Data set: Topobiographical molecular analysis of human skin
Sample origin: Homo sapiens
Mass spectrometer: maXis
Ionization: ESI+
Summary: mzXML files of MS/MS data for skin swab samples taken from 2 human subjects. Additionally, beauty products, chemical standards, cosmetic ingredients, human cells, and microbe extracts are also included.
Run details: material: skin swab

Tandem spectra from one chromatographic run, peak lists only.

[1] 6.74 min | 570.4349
102.0638	3
117.0887	3
133.0846	17
155.0982	4
177.1104	16
183.2068	4
199.1227	4
221.1355	11
265.1608	5
271.2588	6
315.2881	8
316.2860	5
371.2265	34
372.2264	8
509.3966	3
553.4294	100
554.4315	27
555.4340	7

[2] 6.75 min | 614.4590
108.0842	9
117.0908	10
124.0798	11
133.0835	32
146.0936	6
155.0996	6
177.1103	20
183.2096	7
221.1377	21
265.1607	14
271.2639	8
309.1889	9
315.2857	12
415.2518	26
417.2484	7
597.4551	100
598.4578	41
599.4633	8

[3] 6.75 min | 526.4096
133.0842	14
177.1113	13
221.1355	9
239.1491	4
265.1600	5
271.2627	8
272.2651	3
283.1741	5
309.1899	3
315.2873	11
327.1991	52
328.2017	8
403.3420	4
421.3475	3
465.3870	3
509.4030	100
510.4050	34
511.4073	4

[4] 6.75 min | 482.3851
113.1331	3
122.0835	3
133.0855	16
177.1107	11
183.2077	3
195.1189	5
221.1378	6
227.2396	3
239.1415	3
265.1591	4
271.2628	7
272.2644	4
283.1735	95
284.1750	10
315.2836	4
465.3751	100
466.3796	38
467.3837	6

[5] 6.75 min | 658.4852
102.0657	31
117.0879	42
124.0780	61
133.0837	99
146.0922	34
155.0982	44
157.1190	22
168.1042	43
177.1105	100
199.1243	52
212.1308	20
219.1205	19
221.1354	72
265.1611	37
459.2788	41
641.4788	94
642.4875	28
643.4816	29

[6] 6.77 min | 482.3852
133.0842	19
177.1113	10
183.2104	6
195.1219	3
221.1379	4
227.2345	2
239.1451	3
271.2610	7
272.2656	2
283.1729	69
284.1761	8
315.2855	3
377.3185	3
421.3489	2
465.3768	100
466.3799	26
467.3813	7

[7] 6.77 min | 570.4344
133.0842	16
135.0993	3
177.1107	16
183.2055	4
221.1374	9
239.1443	3
265.1610	7
271.2625	5
272.2561	3
283.1700	6
309.1842	4
315.2882	6
371.2274	24
372.2252	8
553.4292	100
554.4321	32
555.4362	8
567.3453	3

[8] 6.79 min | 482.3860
111.1164	2
113.1305	2
133.0845	17
177.1094	11
183.2087	3
195.1200	3
221.1357	5
227.2367	5
265.1610	2
271.2604	7
283.1736	59
284.1747	12
315.2877	4
316.2897	4
421.3515	3
465.3763	100
466.3796	32
467.3809	4

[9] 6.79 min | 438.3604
113.1290	4
133.0836	25
161.1160	2
177.1123	7
178.1118	4
183.2062	3
209.1207	3
221.1389	4
227.1024	8
239.1476	100
240.1516	6
271.2604	5
315.2862	3
333.2916	3
367.2663	4
377.3268	5
421.3499	93
422.3541	17

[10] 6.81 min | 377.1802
101.0586	4
105.0314	55
106.0359	5
111.0432	5
123.0427	6
129.0535	7
133.0858	12
137.0924	3
177.0893	100
178.0939	9
183.0992	12
184.1061	5
195.1218	28
201.1089	11
255.1575	10
269.2050	5
341.2647	7
343.2632	4

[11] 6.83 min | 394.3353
106.0371	4
133.0829	14
134.0851	4
151.0952	7
177.0885	22
177.1081	14
183.2074	8
190.0217	5
195.1212	92
196.1240	11
197.1308	6
251.1601	4
271.2600	7
298.9488	5
377.3228	100
377.4005	5
378.3257	21
379.3346	6

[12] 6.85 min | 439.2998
107.0693	8
133.0854	35
145.1194	18
151.0952	7
165.1354	6
177.1088	9
180.1179	6
183.2073	9
209.0902	19
220.8970	6
227.1019	48
239.1470	100
240.1504	15
299.1527	9
367.2560	29
368.2626	9
421.3507	53
422.3554	14

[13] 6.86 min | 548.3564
101.0580	10
111.0423	20
129.0524	12
177.1081	8
183.0991	8
201.1100	38
273.1675	54
274.1700	17
313.2348	100
314.2365	25
327.2524	7
331.2483	10
401.2154	57
402.2170	13
513.3395	27
514.3443	19
531.3489	32
532.3539	9

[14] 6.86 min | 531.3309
101.0575	17
102.0641	8
111.0422	29
129.0534	14
133.0850	9
201.1097	53
202.1131	10
273.1669	71
274.1704	20
313.2352	100
314.2378	26
331.2434	7
401.2133	67
402.2177	18
403.2261	10
513.3383	21
514.3446	12
529.3138	10

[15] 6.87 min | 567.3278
109.0263	3
124.0783	7
133.0835	20
175.0944	4
177.1097	13
183.2107	6
221.1358	8
227.2447	5
265.1615	3
271.2606	9
309.1872	7
313.2824	4
371.2271	21
372.2307	5
421.3440	4
465.3718	4
553.4280	100
554.4323	16

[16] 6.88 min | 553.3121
105.0321	40
117.0877	43
124.0818	56
133.0849	95
146.0896	33
147.0970	28
155.1013	35
177.1083	100
219.7932	33
221.1366	58
243.1521	54
274.1683	39
315.2860	36
319.1725	34
331.1931	28
371.2241	77
372.2298	33
509.3954	34

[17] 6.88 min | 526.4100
133.0846	28
155.0988	4
161.1082	4
177.1092	22
183.2077	8
221.1355	10
227.2339	5
265.1586	4
271.2643	7
283.1722	7
309.1880	4
315.2872	12
327.1996	62
328.2007	14
509.4022	100
510.4048	37
511.4048	11
523.2159	8

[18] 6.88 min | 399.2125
97.1007	4
105.0315	44
106.0360	5
123.0434	8
136.1226	3
177.0887	100
178.0921	17
179.0910	5
186.0467	3
197.1246	3
299.1514	4
303.6834	4
328.1500	3
389.2252	3
391.7041	4
396.2370	4
396.2683	5
397.2845	7

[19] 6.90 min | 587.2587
101.0585	50
113.0570	38
124.0812	41
133.0847	98
137.1032	54
163.0763	39
177.0899	100
215.1142	29
221.1395	31
243.1539	47
262.1350	26
263.1287	29
265.1651	35
316.8467	28
327.1999	29
377.1871	46
566.0389	27
584.3123	26

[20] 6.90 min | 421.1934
105.0308	43
107.0343	12
124.0487	12
129.0200	17
133.0862	52
134.0880	23
155.0969	13
177.0878	30
177.1093	30
179.0921	13
184.2072	13
196.1238	12
239.1463	100
240.1495	35
281.0540	73
282.0570	21
306.9768	13
387.2466	13

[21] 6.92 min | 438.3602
133.0838	18
146.1233	6
151.0959	5
163.1343	4
177.1091	16
183.2110	5
184.2142	5
195.1198	5
209.0872	5
221.1347	8
227.1016	6
239.1468	100
240.1501	14
271.2644	7
315.2850	4
421.3496	95
422.3526	16
423.3581	7

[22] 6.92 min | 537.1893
102.0503	32
102.0651	61
115.0721	35
133.0891	33
134.0913	35
141.1096	85
157.1034	32
165.0808	35
177.0879	57
211.1119	33
228.1448	35
231.1214	39
267.1774	43
298.2306	32
380.2483	33
417.1852	100
520.0116	35
526.8345	42

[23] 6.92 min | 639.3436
102.0654	28
117.0889	37
124.0797	33
131.0704	22
133.0836	100
137.1051	17
146.0919	34
155.0957	15
168.1054	34
177.1118	76
190.1175	31
199.1234	37
221.1376	44
227.1459	15
232.1272	14
243.1510	17
265.1634	18
309.1873	33

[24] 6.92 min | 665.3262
102.0655	41
117.0886	34
124.0778	50
133.0838	90
143.1047	26
146.0923	33
155.0969	23
168.1031	24
175.1320	20
177.1096	100
190.1176	18
199.1242	21
210.1156	16
221.1357	47
243.1512	15
265.1624	29
309.1872	17
663.4608	46

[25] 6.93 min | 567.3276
108.0818	17
133.0831	54
134.0908	16
146.0902	29
152.0707	18
155.1023	17
168.1056	20
175.1322	18
177.1103	76
186.1153	27
221.1364	47
229.1398	25
241.1662	17
367.1925	16
371.2264	63
372.2348	24
553.4281	100
554.4266	19

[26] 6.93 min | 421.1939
105.0334	76
105.0659	13
133.0827	31
177.0899	59
178.0984	24
227.2358	12
239.1466	30
240.1410	16
241.1569	14
253.1584	15
257.0770	15
281.0523	100
282.0569	14
373.2366	13
388.2555	14
402.2114	16
405.0768	13
419.3088	15

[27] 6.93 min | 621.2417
102.0648	44
105.0302	22
108.0846	24
117.0884	18
124.0780	32
133.0840	100
146.0924	58
155.0954	20
163.0737	45
166.1256	20
168.1043	33
175.1320	19
177.1110	74
199.1231	43
221.1353	54
243.1495	24
265.1607	34
619.4391	99

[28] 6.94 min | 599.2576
105.0322	52
133.0841	100
146.0891	49
155.0962	26
177.0882	55
177.1093	49
178.0929	24
183.1026	28
199.1225	43
221.1366	65
243.1442	27
265.1606	26
277.1396	39
291.8277	22
377.1925	84
378.1966	50
516.2734	28
597.4451	36

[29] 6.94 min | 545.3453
101.0587	16
111.0415	20
129.0525	42
155.0967	13
183.0944	17
201.1096	81
202.1100	17
255.1933	60
273.2041	28
327.2515	100
328.2592	30
329.1563	19
345.2585	30
346.2686	15
401.2143	24
437.2964	16
455.2965	23
473.3092	39

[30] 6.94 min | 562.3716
101.0577	25
111.0427	27
124.0811	20
129.0517	39
133.0849	18
137.1055	14
201.1122	57
255.1923	47
273.2057	17
327.2492	88
329.1556	33
345.2613	31
346.2588	17
401.2144	26
455.2931	32
473.3076	100
474.3062	15
545.3634	30
